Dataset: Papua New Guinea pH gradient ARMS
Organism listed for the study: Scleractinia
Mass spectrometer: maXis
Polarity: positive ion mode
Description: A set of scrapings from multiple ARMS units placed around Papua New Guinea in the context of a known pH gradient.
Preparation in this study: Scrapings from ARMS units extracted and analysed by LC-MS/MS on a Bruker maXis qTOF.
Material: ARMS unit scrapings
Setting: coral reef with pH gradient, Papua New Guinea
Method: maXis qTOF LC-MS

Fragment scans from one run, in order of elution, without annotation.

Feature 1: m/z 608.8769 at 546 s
139.0155 10
158.9682 10
161.1386 12
174.9565 8
200.9517 100
201.9507 11
211.1295 13
215.1799 14
226.9513 27
228.1690 8
242.9325 12
265.8482 11
270.9798 13
272.3286 11
274.0358 8
275.1934 9
287.0116 11
310.9230 11
311.9274 10
336.9294 11
337.9241 12
364.7863 9
378.9098 14
388.2359 8
441.8744 11
462.2392 14
494.4848 10
541.3921 10
547.2862 12
547.3496 12
548.2604 21
579.2777 9
580.2697 13
592.8692 12
607.2949 28
607.3310 9

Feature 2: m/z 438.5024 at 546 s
106.9488 11
107.9638 6
128.9456 6
129.0496 7
173.0741 8
192.9362 7
200.9460 3
242.2754 10
267.0535 9
270.3124 11
282.2471 7
301.2112 6
321.0941 5
329.2116 5
347.1768 5
351.2156 10
351.2865 3
353.8575 8
380.2774 5
384.8200 6
438.5012 100

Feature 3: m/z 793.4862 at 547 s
158.9585 16
226.9496 25
294.9422 9
302.8628 12
318.1591 11
329.2445 11
339.8077 18
361.7030 12
362.9289 10
437.3642 18
456.8514 13
458.1497 9
465.2527 13
469.2708 12
472.8992 15
477.3763 9
499.8994 13
512.3868 14
517.2819 15
537.3023 17
566.9055 12
587.3633 13
592.8021 12
608.8843 16
615.8298 12
618.9056 9
624.8464 11
625.4684 14
676.8998 14
691.4339 15
744.8814 10
745.3323 13
770.8503 10
790.6023 11
791.5483 12
793.4849 100

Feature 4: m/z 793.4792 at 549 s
158.9595 32
184.0755 18
200.9578 17
226.9580 23
242.9145 15
288.9204 10
320.8524 11
336.9257 42
349.9309 11
378.9211 17
383.0193 18
385.1802 17
386.8498 11
393.3000 13
430.9495 10
431.9209 13
451.1653 14
463.8934 17
469.2756 35
472.9080 11
474.9491 14
492.2621 12
498.9037 13
527.5856 10
535.8645 25
543.2704 11
543.3122 19
544.8673 10
547.4254 14
608.8888 16
644.1824 10
647.4244 12
676.8488 11
732.3877 12
744.8822 13
793.4763 100

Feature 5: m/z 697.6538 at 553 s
146.0266 17
158.9635 17
174.9568 11
200.9520 7
226.9522 46
228.1453 12
268.9436 18
289.9123 12
311.1797 8
336.9340 13
352.0522 14
354.9634 10
358.4290 11
359.1377 12
359.2018 18
360.3213 100
361.3240 77
362.3469 12
362.9373 9
364.7527 17
404.8972 24
413.2738 11
421.8915 10
430.9120 12
438.5222 13
472.8995 10
492.2223 8
568.8455 11
615.2129 11
622.1184 10
627.4612 15
638.1146 21
650.8872 16
664.4275 14
692.8531 12
695.9368 10

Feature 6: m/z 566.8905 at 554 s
121.0981 6
134.1062 9
158.8054 4
158.9625 47
158.9961 9
159.1969 6
173.0797 6
226.9519 100
227.1094 4
227.8598 4
227.9560 8
228.9607 7
229.0872 5
229.9646 10
236.1596 5
282.2777 9
288.1934 5
294.8535 7
294.9338 10
298.9033 10
310.3377 8
322.0332 4
341.2401 8
352.1792 8
359.1377 11
360.3305 6
390.9706 4
393.3156 7
405.1695 4
422.4231 7
453.3658 6
469.3400 8
496.3003 5
504.2565 8
565.2673 8
565.3715 11

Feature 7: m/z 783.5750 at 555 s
168.0714 8
184.0724 15
200.9471 9
226.9491 7
228.9644 9
268.9412 7
284.1038 6
310.9349 16
311.9113 8
357.0106 6
362.9127 6
372.8948 8
374.9345 8
375.9371 7
378.9219 11
390.1773 7
393.2986 100
394.3037 31
395.2571 7
395.3038 7
409.2672 8
411.2586 7
412.9716 7
413.2654 71
414.2643 13
423.3083 8
436.3756 8
442.8643 8
443.9162 9
444.8728 6
531.8651 6
582.8833 10
678.2750 6
717.2529 8
733.5209 8
743.7220 8

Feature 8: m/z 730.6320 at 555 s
158.9664 3
200.9508 7
226.9501 4
265.9566 4
281.1729 2
309.1128 2
310.9139 4
320.9601 2
333.2736 2
336.9131 3
339.1451 2
354.8895 2
362.9321 4
392.3148 3
393.0695 3
393.2972 100
393.7129 2
394.1698 3
394.3029 12
394.3735 2
394.8299 2
394.8900 3
395.3029 11
419.3661 3
430.9216 3
439.2573 2
459.9337 3
460.9287 4
472.8879 2
498.9048 2
592.8574 2
635.4147 3
643.6991 2
661.4830 2
686.2383 2
728.3662 4

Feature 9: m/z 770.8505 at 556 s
107.9638 7
135.0988 8
218.9329 12
226.9494 68
228.9602 9
294.9397 15
362.9263 100
363.9124 8
363.9390 7
367.0247 12
393.2871 9
394.2981 9
413.2567 8
413.9002 12
414.2890 9
420.8692 6
430.8450 6
430.9117 55
431.9156 10
440.4989 6
463.8878 10
474.9738 7
493.2904 8
498.9037 32
505.8566 6
544.8379 11
549.3300 7
570.8824 7
587.8688 9
634.8768 9
637.8116 7
703.2681 9
704.1603 7
709.5627 9
768.2100 7
768.6569 9

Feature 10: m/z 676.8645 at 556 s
129.9850 24
200.9570 59
226.9526 24
236.1315 18
239.1258 25
265.9668 24
268.9363 19
292.1660 20
305.1594 20
333.9516 19
336.9244 100
336.9625 30
337.9224 20
337.9475 20
369.2509 19
393.3001 16
394.8872 16
404.9117 88
405.2608 20
405.8339 24
405.9114 28
406.9051 21
406.9372 16
467.8742 16
472.8965 39
474.9781 22
514.8847 28
539.7723 18
540.8835 33
566.8856 16
582.8619 25
606.2945 19
621.3131 15
622.3111 15
629.3207 18
674.3978 20

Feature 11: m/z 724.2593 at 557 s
135.0014 4
158.9669 8
226.9454 6
227.9579 4
233.1191 5
243.9441 4
268.9391 4
284.0178 4
310.9185 3
336.9240 7
352.1290 3
368.2563 3
378.9114 4
387.2393 4
404.9113 3
413.0332 4
435.2630 4
447.9138 4
472.8966 3
498.8878 4
573.8712 3
589.3497 4
643.7043 3
669.2021 5
669.4202 4
682.9376 4
683.2303 100
684.1447 5
684.2324 36
685.2309 61
686.2279 17
687.4259 3
689.8881 4
693.3738 4
696.0491 3
704.2484 4

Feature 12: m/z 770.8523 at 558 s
90.9760 9
158.9577 10
159.9630 10
186.0757 7
221.1495 10
226.1167 7
226.9516 100
227.9549 9
228.9527 9
294.9239 8
294.9615 9
310.9045 8
326.8928 7
362.9245 52
363.9305 9
393.2920 10
409.3406 7
410.4688 7
413.2699 7
417.8889 8
430.9129 35
432.1917 7
432.3696 8
439.5043 9
472.8964 9
498.8786 7
498.9048 13
566.8950 11
633.8557 8
635.7811 7
641.1519 7
692.8342 7
700.4371 8
709.8367 8
727.2000 7
768.6109 8

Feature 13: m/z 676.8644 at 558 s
90.9779 15
158.9627 14
187.0679 10
200.9452 11
200.9793 18
226.9539 10
265.9609 13
294.9376 10
299.0017 10
336.9241 100
337.9350 10
349.2704 15
353.1979 9
362.9289 11
393.2848 13
404.9085 45
405.8410 10
405.9051 11
430.3649 9
443.9338 11
469.9115 11
472.8920 18
473.8932 11
474.9076 14
475.8535 11
515.8910 11
540.8897 10
566.8747 12
575.1067 11
582.8645 10
608.8622 13
633.4498 12
648.2466 18
673.3858 12
673.4994 13
674.4346 11

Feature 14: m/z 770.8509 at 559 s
174.9332 15
185.0735 10
226.8727 14
226.9529 100
265.9527 12
294.9378 21
317.2265 13
336.9269 16
362.9276 82
363.9292 18
364.9285 11
381.3075 9
393.2843 18
403.0374 13
409.2784 15
413.2632 29
429.2160 15
430.9172 47
431.2429 11
431.9147 14
435.3442 14
447.9077 16
498.8237 11
498.9002 15
507.0405 12
514.8715 13
522.3372 10
566.9014 13
602.5141 9
608.8717 14
617.8126 11
638.2559 10
690.8225 10
702.8638 13
768.4384 14
768.5984 16

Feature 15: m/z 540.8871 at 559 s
129.9853 8
135.0044 20
140.9561 12
158.9636 8
159.9714 7
173.0805 9
174.9560 12
193.0832 6
200.9505 100
201.9537 8
202.9345 11
206.1511 7
209.0760 7
226.9476 5
235.0844 9
242.9238 4
242.9455 5
245.1094 7
255.1497 8
266.9761 7
270.9810 9
299.9022 8
309.9874 5
353.8359 9
357.1756 7
362.9308 6
379.9174 4
413.2700 6
421.2829 7
453.2051 6
487.2679 7
490.0615 3
492.5363 9
520.5784 7
523.8302 7
539.2746 8

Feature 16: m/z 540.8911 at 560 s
129.9875 10
158.9610 12
160.9697 9
172.0522 8
173.0751 6
197.9782 4
200.9537 100
226.9519 7
227.9560 6
228.9487 10
265.9656 8
268.9404 5
270.9875 7
286.9481 5
310.9271 7
315.1914 4
336.8537 8
361.2681 6
362.1463 7
384.3914 7
407.1350 7
407.2474 10
485.3497 6
538.2950 8
539.2642 10
539.3391 4

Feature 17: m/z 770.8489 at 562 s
158.9652 16
200.9513 16
219.2007 9
226.9496 100
226.9947 10
227.9432 11
249.0815 8
249.1820 10
277.2039 8
282.0996 10
294.8833 12
294.9366 10
295.1978 12
298.9092 7
322.8649 10
337.1302 7
347.2253 11
352.2228 7
362.9235 59
363.9353 10
364.9112 8
394.8828 9
407.1255 10
414.2643 11
430.9079 44
431.9135 14
432.8959 8
498.9060 30
521.3077 8
566.8912 9
624.8396 12
634.3927 10
728.8022 9
736.9917 8
737.8293 9
767.4868 9

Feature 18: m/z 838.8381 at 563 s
158.9635 14
182.0580 13
185.0807 10
200.9512 10
226.9492 100
227.0515 9
227.8739 10
294.9278 34
324.9420 10
354.8907 14
362.9232 35
363.9155 13
366.9896 11
367.6609 9
399.8853 13
406.1941 17
425.3223 10
430.9123 90
431.9023 10
436.8591 11
437.1961 9
446.0247 13
452.5253 9
472.8975 15
498.9002 22
499.8911 26
500.5296 9
566.8787 11
566.9129 12
582.8792 9
634.8763 14
657.1295 15
702.8551 13
702.9026 15
760.7413 10
829.8547 9

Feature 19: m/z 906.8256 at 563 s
90.9799 12
158.9578 12
200.9596 14
226.9512 100
227.9430 10
232.0811 11
238.8485 11
294.9411 24
362.9244 42
379.9272 13
420.8929 14
428.2455 11
430.9121 74
431.8982 14
432.9121 15
436.8840 12
451.3280 12
469.9160 18
496.8852 9
498.8958 23
498.9680 9
499.9465 13
500.9082 10
503.1958 10
507.2531 12
540.9047 10
551.5889 9
566.8884 24
573.8476 9
582.8647 10
603.4250 11
634.8513 18
634.8929 12
636.1930 9
680.1945 11
880.8314 9

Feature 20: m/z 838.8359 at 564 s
158.9589 11
173.0717 10
226.9500 51
228.0039 12
228.9545 8
294.9411 20
355.0307 10
362.9248 64
363.9353 12
365.2582 8
393.2838 5
428.2018 8
430.9147 100
431.7922 5
431.9072 11
432.9245 12
433.0544 7
434.1444 5
441.1515 8
469.3656 11
469.9435 9
472.8949 8
498.8968 32
499.8904 7
500.8965 10
566.8777 18
568.8879 8
569.8947 5
634.8657 6
640.8168 11
680.9393 8
683.8299 11
685.4182 6
713.4604 7
769.5253 7
769.7178 7

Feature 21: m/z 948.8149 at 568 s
158.9637 33
218.9239 15
226.9483 32
242.9237 19
263.1227 12
270.9768 18
336.9223 12
405.9040 11
430.9155 13
431.9112 20
472.8997 100
473.9095 29
474.9041 14
498.8877 13
515.9100 16
519.6008 13
537.9102 12
537.9411 28
540.8966 30
541.8871 12
567.2264 12
608.8801 51
609.8655 15
613.0805 15
644.3267 16
674.7511 13
676.8365 13
677.8669 18
718.8705 18
776.5226 11
815.2267 12
831.1406 15
881.7307 12
885.2208 14
923.8315 13
930.4672 16

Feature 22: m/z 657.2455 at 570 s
123.0793 16
158.9626 26
173.0770 12
187.1585 17
226.9493 46
232.9013 16
252.8656 12
311.2217 12
382.0302 15
384.6526 13
385.0899 13
417.2968 18
495.1686 18
537.2239 13
539.3571 12
561.8607 15
579.2157 24
580.2226 23
581.2026 40
582.2012 21
593.2141 13
593.2867 27
599.8539 18
600.2098 12
607.2007 16
608.2185 21
609.2279 18
621.2596 12
625.2455 13
639.2397 100
640.2368 90
641.2424 14
642.2332 25
642.3646 16
655.4138 14
657.2482 83

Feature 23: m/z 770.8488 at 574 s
158.9620 28
191.0396 9
200.9494 10
224.0995 8
226.9537 100
227.9563 7
228.9592 13
294.9351 36
349.1572 10
362.9299 73
363.9365 19
364.9281 9
371.2128 9
378.9136 8
381.2961 10
401.2337 10
413.2784 10
417.9158 8
424.9061 8
430.9109 57
431.9212 10
435.6892 7
439.8616 9
441.3112 8
469.9272 19
498.8951 13
540.9076 7
566.8826 9
634.9171 13
639.8561 8
641.1506 11
641.8311 8
688.5232 7
708.5530 9
709.7985 8
767.5068 9

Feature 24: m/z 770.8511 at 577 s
132.9641 11
158.9669 22
172.0089 9
218.9171 10
226.9159 15
226.9523 100
227.9574 13
265.9639 10
268.9355 11
294.9421 43
296.9367 10
336.9178 11
353.1082 10
362.9289 58
362.9821 14
363.9247 11
385.1550 14
413.2557 11
414.8557 15
428.9998 12
430.6792 10
430.7907 11
430.9145 76
447.9228 12
465.2214 10
476.8838 10
499.8893 9
540.3138 9
540.8715 12
554.2152 11
566.3881 10
567.3215 10
584.8472 16
709.5316 9
767.0805 9
767.4333 12

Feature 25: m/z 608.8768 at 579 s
114.0990 9
129.9890 6
135.0044 8
158.9649 7
197.9659 8
200.8493 7
200.9507 100
201.9585 8
210.1466 6
226.9487 20
235.1287 8
251.1992 6
254.9860 6
255.2212 10
265.9608 8
268.9371 7
270.9826 7
271.9696 8
310.9218 6
311.9262 5
315.1895 7
317.2032 6
336.9214 18
347.1569 5
375.9261 6
378.9110 5
404.9170 12
429.1803 6
443.9669 7
446.8972 6
548.4189 5
551.8311 8
562.4051 5
605.4400 8
606.4492 8
607.3416 6

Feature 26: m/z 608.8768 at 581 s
107.9684 12
158.9610 13
177.1596 12
197.9740 16
200.9517 77
202.9492 19
226.9521 45
242.9211 13
249.1457 16
265.9597 22
268.9377 15
280.1658 12
294.9326 12
310.9207 14
336.9281 100
337.9362 26
338.9763 25
352.2286 17
362.9390 25
373.2060 19
378.9238 16
401.9481 12
404.9145 42
405.9187 16
430.9113 22
446.8603 12
446.9024 14
447.8987 14
470.9238 14
472.9053 47
540.9730 13
541.3387 14
545.3469 12
583.9117 12
588.8467 14
606.4247 15

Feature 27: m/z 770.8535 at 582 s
158.9644 23
159.9692 10
195.0021 10
200.9528 11
226.9526 100
227.9542 11
228.2452 10
228.9542 11
294.9379 18
304.7995 8
351.1389 9
362.9285 65
363.9329 18
364.9330 11
365.2556 8
404.1618 8
427.2195 8
430.9193 57
431.9171 19
432.9068 9
463.9887 9
491.1425 11
498.8997 8
499.9026 10
507.3911 8
543.2066 13
566.8863 16
634.8800 8
637.2781 14
660.8176 8
676.8606 8
701.5626 8
702.8810 10
724.8522 10
737.5635 8
767.5575 11

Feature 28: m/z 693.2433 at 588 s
126.9763 23
158.9670 48
181.0430 18
200.9510 47
216.9237 59
218.1279 22
218.9121 17
222.1853 18
226.9531 71
237.1216 37
251.1226 22
282.9008 22
294.9415 23
336.9303 35
338.9362 21
354.8820 22
363.9198 18
396.8850 21
400.2862 21
404.9199 26
406.9370 31
411.1981 27
430.9071 19
431.9096 19
515.8904 19
549.2536 21
556.3286 17
556.8638 19
577.1843 17
623.2576 18
624.2617 22
636.2679 18
656.2316 24
663.2277 30
691.5200 20
693.2468 100

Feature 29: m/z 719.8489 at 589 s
120.9890 14
129.9879 15
158.9641 33
200.9514 23
216.9303 14
226.9528 100
228.9524 16
242.9313 19
243.9394 81
244.9324 13
244.9853 13
264.9287 12
294.9415 19
309.0358 15
310.9230 45
313.0230 15
321.8664 16
360.0332 13
362.9248 48
364.9249 13
372.2572 13
378.9155 40
379.9341 17
381.8293 12
430.0008 15
430.9073 14
446.8938 21
477.3649 14
514.9055 21
540.8795 12
561.2260 13
598.8669 16
611.0309 12
660.4188 15
675.4428 14
717.4716 12

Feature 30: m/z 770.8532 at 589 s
150.1375 5
158.9637 17
226.9529 100
227.9509 16
228.9653 7
230.9239 6
236.1370 6
294.9411 26
294.9783 5
329.2505 7
362.8383 6
362.9276 64
366.9075 6
392.3242 5
413.2888 6
420.8893 4
430.9139 36
431.9072 6
432.9235 5
433.2689 5
435.1891 5
446.9001 5
497.9737 5
498.9041 15
513.3235 6
517.9014 5
556.4293 5
557.8668 5
566.8829 11
567.8984 6
572.8913 7
573.8777 6
608.7920 8
634.8604 5
635.8537 6
702.8945 7

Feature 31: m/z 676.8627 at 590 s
139.0167 12
158.9648 36
180.8991 13
200.9531 100
207.1021 13
221.9785 12
226.9517 60
226.9790 12
242.9284 11
243.9438 11
252.8770 16
265.9751 21
270.9871 11
271.9993 12
310.9291 17
319.1562 15
336.9272 56
337.2432 13
337.9453 11
338.9632 12
341.0146 11
379.3498 14
401.9406 12
403.1398 17
404.9099 18
405.9138 12
446.8970 11
447.9147 11
466.5233 13
472.9157 11
559.4280 11
575.5381 12
582.8760 13
661.6135 11
674.5125 13
674.5818 11

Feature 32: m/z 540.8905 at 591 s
133.0059 11
158.9613 8
197.9775 10
200.9537 100
201.9569 11
226.9543 18
227.9564 26
228.9601 13
239.0950 8
243.9503 10
244.9218 8
265.9671 18
268.9456 10
270.9804 10
271.9871 11
294.8839 9
294.9420 11
311.9453 13
318.2087 11
336.8535 11
336.9265 55
337.0252 10
337.2262 8
360.8899 8
363.9284 8
404.8854 8
404.9201 10
405.9265 8
430.9001 12
445.3800 13
499.2821 13
501.2853 11
538.3387 15
538.3939 13
539.2983 10
539.3307 9

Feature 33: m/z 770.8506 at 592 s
107.9666 6
151.0677 7
158.9639 18
200.9558 6
226.9528 100
228.9498 5
239.1337 5
282.9482 5
294.9387 11
297.0152 5
310.9355 5
311.0513 5
362.9263 77
363.9339 8
368.8749 7
393.2938 5
394.8979 6
411.3360 5
413.2555 6
430.8600 5
430.9183 26
431.0380 7
447.9390 5
463.8953 5
493.2319 5
498.8980 11
501.9822 5
502.8833 5
514.8657 6
515.8868 7
566.8137 5
631.8188 7
634.8741 6
635.8907 6
691.8195 5
767.4653 8

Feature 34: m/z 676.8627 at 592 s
158.9681 24
200.9557 25
207.1275 17
226.9562 45
227.9571 13
242.9227 20
265.9591 18
268.9580 14
270.9832 13
305.2102 16
311.9400 13
336.9266 100
337.1073 12
337.9263 13
362.9260 13
369.1808 12
401.9625 15
404.9165 90
405.9236 16
408.4591 16
430.9267 18
436.9087 14
444.8232 16
472.8152 14
472.9033 59
473.9930 13
474.9294 16
540.8980 18
545.0136 15
592.7955 14
608.8644 14
632.5695 13
650.8732 21
656.5692 21
674.4460 15
676.8671 13

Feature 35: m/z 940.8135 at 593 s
158.9592 20
226.9489 100
227.9601 12
228.9558 18
242.9248 22
268.9743 12
270.9919 16
313.1151 18
362.9161 14
430.9098 25
498.8924 14
505.1934 12
556.7897 16
566.8942 13
573.5715 13
579.4395 14
584.1536 12
598.8339 12
634.8878 16
635.9075 14
666.8337 15
673.8725 18
693.2546 16
702.8663 28
704.8731 17
737.1705 13
741.3534 13
770.8146 14
772.8615 15
796.3190 16
803.8173 17
805.3585 12
806.5393 13
843.8119 12
906.8134 14
907.8179 14

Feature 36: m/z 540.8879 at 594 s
93.9198 9
132.9844 8
158.9621 8
159.9643 10
160.9551 5
197.9762 8
200.9527 100
202.9609 6
226.9520 26
227.9493 8
242.9494 7
252.8762 10
265.9655 13
268.9642 6
269.9901 8
336.9282 60
337.9348 7
340.1614 8
362.9229 8
370.8572 7
378.9146 6
379.9264 6
381.9735 8
388.3635 6
396.8972 10
404.9067 16
422.8870 8
446.9114 10
446.9535 8
468.2602 7
479.3806 8
504.3076 7
514.8923 11
538.2553 7
538.3569 8
538.5913 9

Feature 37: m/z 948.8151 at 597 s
158.9624 22
226.9499 100
227.9576 17
265.9574 41
326.8747 15
336.9173 15
362.9174 16
378.9263 12
430.9160 18
442.8729 22
447.3025 14
447.8878 13
451.2509 16
472.8943 14
538.8873 16
540.8911 31
607.9005 18
608.8824 26
609.8746 14
615.5793 16
649.8935 14
673.8836 21
674.8781 14
676.8680 19
678.8546 15
679.9025 14
702.8906 14
744.8652 30
770.8514 13
809.8799 16
814.9171 15
838.8093 17
879.8317 13
880.8296 14
882.7463 16
886.6513 13

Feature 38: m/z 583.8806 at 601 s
106.9532 18
107.9662 11
118.0925 17
158.9647 57
164.9202 10
170.0923 18
175.0334 16
175.9403 16
200.9526 19
216.9446 10
226.9531 100
228.9550 17
230.9559 15
242.9197 13
242.9259 20
243.9397 38
257.9327 17
259.9278 9
265.9367 9
270.9714 13
310.9274 9
315.1953 13
330.9047 12
336.9254 14
352.9084 14
362.9273 18
379.9100 12
388.8530 16
394.8807 13
404.9138 9
464.2753 10
518.4332 11
525.4214 13
581.3986 10
582.2963 18
582.3492 16

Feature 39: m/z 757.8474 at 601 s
90.9804 20
130.9812 16
158.9629 16
160.1351 16
201.9494 17
214.9617 18
226.9522 100
251.1884 19
286.9417 18
294.9302 21
309.1123 17
336.9235 16
337.9215 16
349.9386 16
362.9278 24
379.9100 15
420.8829 26
437.1902 17
451.3135 18
472.9045 18
486.9220 15
488.8800 76
489.8944 20
498.9065 16
540.8660 32
541.8847 18
556.8656 30
575.3392 16
603.4431 15
608.8797 16
622.1788 21
623.8873 20
626.8391 15
634.8869 15
703.8777 19
755.4640 21

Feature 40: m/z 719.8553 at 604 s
129.9870 19
158.9659 15
159.0014 14
200.9468 14
226.9500 100
227.9655 13
242.9271 23
243.9343 15
244.8916 17
265.9888 13
268.9409 11
294.9376 14
295.9384 10
298.7869 10
310.9271 22
311.9181 15
336.9254 13
337.9290 11
360.1915 10
362.9240 12
393.2881 10
404.9149 10
430.9182 21
509.9178 10
515.7553 11
515.8085 11
531.8814 11
538.9010 12
539.7560 11
540.8893 11
566.9211 12
594.9230 10
600.8453 11
651.2778 19
651.3405 12
673.2766 14
